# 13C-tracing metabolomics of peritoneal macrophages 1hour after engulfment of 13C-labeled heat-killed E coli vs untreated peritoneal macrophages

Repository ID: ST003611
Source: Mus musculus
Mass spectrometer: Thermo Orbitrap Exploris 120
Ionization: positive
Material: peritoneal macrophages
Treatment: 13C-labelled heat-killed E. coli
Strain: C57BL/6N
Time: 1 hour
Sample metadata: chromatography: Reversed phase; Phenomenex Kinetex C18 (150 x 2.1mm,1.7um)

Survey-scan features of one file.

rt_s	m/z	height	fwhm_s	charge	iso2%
37	344.845	5.9e4	1	-	-
37	336.839	5.9e4	1	-	-
37	84.081	9.3e5	2	-	-
37	326.108	5.3e5	1	-	-
37	205.068	4.9e5	1	-	-
37	323.011	4.1e5	1	-	-
37	382.866	3.9e5	2	-	-
37	235.092	3.7e5	2	-	-
37	158.922	3.2e5	3	-	-
37	568.185	2.7e5	1	-	-
37	278.881	2.5e5	2	-	-
37	284.889	2.4e5	2	-	-
37	370.072	2.2e5	1	-	-
37	409.904	1.6e5	1	-	-
37	409.960	1.3e5	1	-	-
37	346.041	1.2e5	1	-	-
37	255.097	1.2e5	1	-	-
37	404.848	1.2e5	1	-	-
37	113.000	9.2e4	3	-	-
37	216.014	8.7e4	1	-	-
37	398.840	8.5e4	1	-	-
37	708.256	7.3e4	1	-	-
37	322.863	7.2e4	1	-	-
37	244.896	7.0e4	1	-	-
37	730.238	6.9e4	1	-	-
37	262.103	6.5e4	1	-	-
37	146.118	8.2e5	2	-	-
37	125.037	5.5e5	1	-	-
37	161.092	4.7e5	1	-	-
37	324.059	3.1e5	2	-	-
37	124.023	2.8e5	1	-	-
37	87.081	2.6e5	2	-	-
37	240.644	2.2e5	1	-	-
37	546.203	2.0e5	2	-	-
37	240.925	2.0e5	5	-	-
37	290.087	1.9e5	2	-	-
37	365.105	1.9e5	2	-	-
37	240.096	9.4e4	2	-	-
37	276.119	8.2e4	1	-	-
38	664.117	6.8e5	1	-	-
38	117.074	5.7e5	1	-	-
38	217.082	3.3e5	1	-	-
38	406.132	3.0e5	1	-	-
38	119.081	2.9e5	1	-	-
38	191.103	2.4e5	2	-	-
38	263.087	2.2e5	1	-	-
38	249.108	1.8e5	1	-	-
38	310.113	1.6e5	1	-	-
38	384.150	1.4e5	1	-	-
38	317.056	9.9e4	4	-	-
38	325.043	9.7e5	1	-	-
38	260.197	9.0e5	1	-	-
38	130.602	8.5e5	1	-	-
38	338.182	7.7e5	1	-	-
38	347.025	5.9e5	1	-	-
38	144.605	5.8e5	1	-	-
38	358.104	5.7e5	1	-	-
38	436.243	3.6e5	1	-	-
38	353.087	2.9e5	1	-	-
38	227.125	2.8e5	2	-	-
38	435.741	1.9e5	1	-	-
38	306.159	1.9e5	2	-	-
38	277.103	1.9e5	1	-	-
38	349.067	1.5e5	1	-	-
38	201.087	9.7e4	1	-	-
38	582.062	6.0e4	5	-	-
38	102.128	1.3e6	1	-	-
38	123.055	1.2e6	1	1	-
38	261.144	1.1e6	1	-	-
38	205.118	1.1e6	1	-	-
38	223.108	1.1e6	1	-	-
38	175.108	1.0e6	1	-	-
38	229.155	8.9e5	1	-	-
38	241.155	8.7e5	1	-	-
38	269.088	8.6e5	1	-	-
38	247.129	8.5e5	1	-	-
38	261.058	8.3e5	1	-	-
38	291.070	7.8e5	1	-	-
38	322.187	7.5e5	1	-	-
38	194.118	6.6e5	2	1	-
38	513.262	6.5e5	1	-	-
38	269.161	6.3e5	1	-	-
38	165.055	6.1e5	1	-	-
38	413.746	6.0e5	1	-	-
38	187.108	5.9e5	1	-	-
38	322.107	5.9e5	1	-	-
38	247.042	5.8e5	1	-	-
38	230.096	5.6e5	1	1	-
38	169.036	5.6e5	1	-	-
38	191.111	5.4e5	1	-	-
38	108.081	5.0e5	1	-	-
38	441.788	4.8e5	1	-	-
38	246.091	4.8e5	1	-	-
38	221.095	4.7e5	1	-	-
38	311.101	4.5e5	1	-	-
38	313.108	4.5e5	1	-	-
38	217.155	4.4e5	1	-	-
38	156.138	4.4e5	1	-	-
38	120.081	4.2e5	1	-	-
38	237.123	4.1e5	1	-	-
38	153.041	4.1e5	1	-	-
38	139.050	4.0e5	1	-	-
38	352.055	4.0e5	1	-	-
38	198.087	3.9e5	2	-	-
38	241.116	3.9e5	1	-	-
38	232.154	3.8e5	1	-	-
38	155.075	3.8e5	1	-	-
38	770.566	3.5e5	1	3	-
38	280.129	3.5e5	1	-	-
38	262.165	3.4e5	1	-	-
38	133.032	3.4e5	1	-	-
38	274.187	3.3e5	1	-	-
38	136.115	3.3e5	1	-	-
38	232.129	3.2e5	1	-	-
38	215.139	3.1e5	1	-	-
38	294.145	3.1e5	1	-	-
38	197.150	3.0e5	1	-	-
38	267.134	2.9e5	1	-	-
38	794.412	2.9e5	1	-	-
38	243.183	2.7e5	1	-	-
38	210.112	2.7e5	1	-	-
38	386.047	2.6e5	2	-	-
38	137.119	2.6e5	1	-	-
38	369.082	2.6e5	1	-	-
38	359.204	2.5e5	1	-	-
38	367.150	2.4e5	1	-	-
38	243.134	2.2e5	1	-	-
38	311.124	2.2e5	1	-	-
38	237.090	2.2e5	1	-	-
38	303.145	2.2e5	1	-	-
38	130.086	2.2e5	1	-	-
38	310.176	2.2e5	1	-	-
38	346.047	2.2e5	1	-	-
38	91.113	2.1e5	1	-	-
38	305.155	2.1e5	1	-	-
38	535.244	2.1e5	1	-	-
38	794.581	2.1e5	1	-	-
38	122.097	2.0e5	1	-	-
38	179.048	2.0e5	1	-	-
38	170.081	2.0e5	1	-	-
38	235.111	2.0e5	1	-	-
38	287.145	1.9e5	1	-	-
38	217.118	1.9e5	1	-	-
38	173.092	1.8e5	2	-	-
38	112.051	1.7e5	1	-	-
38	295.129	1.7e5	1	-	-
38	401.251	1.6e5	1	-	-
38	282.142	1.6e5	1	-	-
38	215.016	1.6e5	1	-	-
38	275.100	1.6e5	1	-	-
38	295.165	1.5e5	1	-	-
38	770.399	1.4e5	1	3	-
38	244.129	1.4e5	1	-	-
38	255.131	1.4e5	1	-	-
38	136.076	1.3e5	1	-	-
38	646.914	1.2e5	1	-	-
38	357.214	1.2e5	1	-	-
38	276.155	1.2e5	1	-	-
38	163.054	1.1e5	1	-	-
38	225.121	9.9e4	1	-	-
38	129.053	8.8e4	2	-	-
38	371.036	8.1e4	1	-	-
38	221.003	8.1e4	1	-	-
39	173.078	8.8e5	1	-	-
39	217.105	7.7e5	2	-	-
39	261.131	7.2e5	2	-	-
39	148.043	5.1e5	1	-	-
39	72.081	4.3e5	1	-	-
39	231.170	3.8e5	2	-	-
39	212.043	3.7e5	6	-	-
39	260.106	3.3e5	1	-	-
39	171.149	3.2e5	20	-	-
39	159.028	2.9e5	1	-	-
39	140.011	2.4e5	4	-	-
39	231.084	2.2e5	2	-	-
39	239.149	1.8e5	2	-	-
39	307.044	1.7e5	1	-	-
39	271.075	1.7e5	1	-	-
39	74.096	1.7e5	5	-	-
39	188.071	1.4e5	2	-	-
39	792.076	1.1e5	1	-	-
39	136.062	1.0e5	2	-	-
39	158.096	1.0e5	3	-	-
39	114.055	8.0e4	5	-	-
39	367.111	6.7e4	1	-	-
39	509.932	6.6e4	4	-	-
39	172.977	3.1e5	2	-	-
39	116.995	9.4e4	5	-	-
39	243.026	7.8e4	5	-	-
39	100.989	8.9e4	5	-	-
39	116.034	6.4e4	2	-	-
39	329.150	6.2e4	2	-	-
40	269.095	1.7e5	3	-	-
40	222.889	8.6e4	2	-	-
40	320.865	6.1e4	2	-	-
40	360.884	5.8e4	3	-	-
40	367.991	6.5e5	6	1	-
40	465.968	2.5e5	5	1	-
40	381.986	2.1e5	5	-	-
40	389.973	1.7e5	5	-	-
